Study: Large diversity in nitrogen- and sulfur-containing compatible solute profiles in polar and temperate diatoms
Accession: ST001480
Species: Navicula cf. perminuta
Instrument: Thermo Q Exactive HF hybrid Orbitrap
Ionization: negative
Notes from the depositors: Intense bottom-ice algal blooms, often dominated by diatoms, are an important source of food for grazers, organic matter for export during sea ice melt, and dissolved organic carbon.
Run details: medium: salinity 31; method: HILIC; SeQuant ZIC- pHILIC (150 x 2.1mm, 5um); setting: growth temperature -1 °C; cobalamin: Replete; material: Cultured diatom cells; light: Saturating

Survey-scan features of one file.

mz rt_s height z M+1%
491.095 604 3.3e5 - -
107.024 604 2.6e5 - -
162.067 604 2.5e5 - -
210.059 604 2.4e5 - -
201.078 604 1.4e5 - -
198.078 604 1.3e5 - -
164.082 604 1.3e5 - -
112.039 604 1.1e5 - -
65.013 605 6.5e5 - -
131.035 605 4.1e5 - -
110.035 605 3.0e5 - -
147.067 605 2.6e5 - -
339.047 605 2.1e5 - -
227.488 605 2.0e5 - -
108.019 605 1.8e5 - -
87.044 605 1.7e5 - -
93.008 605 1.6e5 - -
112.998 605 1.6e5 - -
97.040 605 1.3e5 - -
206.163 605 1.1e5 - -
118.040 606 5.0e5 - -
61.115 606 5.0e5 - -
61.027 606 3.2e5 - -
625.135 606 1.8e5 - -
171.006 607 3.0e5 - -
78.958 608 2.0e5 - -
73.028 608 2.0e5 - -
101.060 608 1.6e5 - -
116.006 608 1.5e5 - -
278.151 609 1.8e5 - -
125.899 609 1.3e5 - -
152.995 610 3.5e5 - -
102.055 610 1.9e5 - -
96.008 610 2.2e5 - -
60.947 611 3.4e5 - -
255.233 612 5.3e5 - -
157.015 612 5.3e5 - -
154.017 612 1.2e5 - -
597.154 612 7.9e4 - -
222.098 613 1.5e5 - -
346.872 614 1.2e5 - -
167.057 614 1.1e5 - -
242.895 614 7.2e4 - -
87.019 615 1.1e5 - -
463.114 615 1.1e5 - -
100.985 616 2.1e5 - -
64.000 616 1.1e5 - -
80.011 616 1.0e5 - -
97.040 617 1.2e5 - -
284.268 617 1.1e5 - -
283.637 617 9.4e4 - -
119.034 618 2.2e5 - -
144.981 618 1.3e5 - -
244.167 618 1.0e5 - -
173.093 618 9.5e4 - -
101.023 619 4.4e5 - -
61.005 619 2.5e5 - -
169.098 619 1.0e5 - -
60.869 620 5.9e5 - -
171.067 620 4.3e5 - -
90.009 620 3.0e5 - -
214.080 620 2.6e5 - -
141.001 620 2.0e5 - -
177.078 620 2.0e5 - -
193.071 620 1.9e5 - -
121.040 620 1.4e5 - -
96.984 620 1.3e5 - -
77.968 620 1.1e5 - -
138.066 620 1.0e5 - -
198.992 620 7.3e4 - -
105.045 621 6.2e5 - -
145.051 621 6.0e5 - -
131.035 621 5.5e5 - -
130.040 621 5.3e5 - -
121.051 621 4.3e5 - -
61.017 621 2.4e5 - -
162.067 621 2.3e5 - -
144.056 621 2.2e5 - -
191.056 621 1.6e5 - -
198.078 621 1.4e5 - -
160.051 621 1.4e5 - -
119.024 621 1.3e5 - -
181.071 622 2.0e5 - -
89.013 622 1.8e5 - -
116.024 622 1.6e5 - -
179.035 622 1.6e5 - -
206.163 622 1.5e5 - -
72.992 623 1.7e5 - -
325.114 624 2.3e5 - -
124.006 624 1.8e5 - -
209.067 625 3.9e5 - -
193.014 625 2.7e5 - -
294.992 625 1.4e5 - -
130.027 625 1.1e5 - -
328.125 625 5.8e5 - -
114.935 625 2.7e5 - -
117.018 625 1.3e5 - -
311.169 625 1.0e5 - -
239.140 625 9.5e4 - -
65.013 626 5.5e5 - -
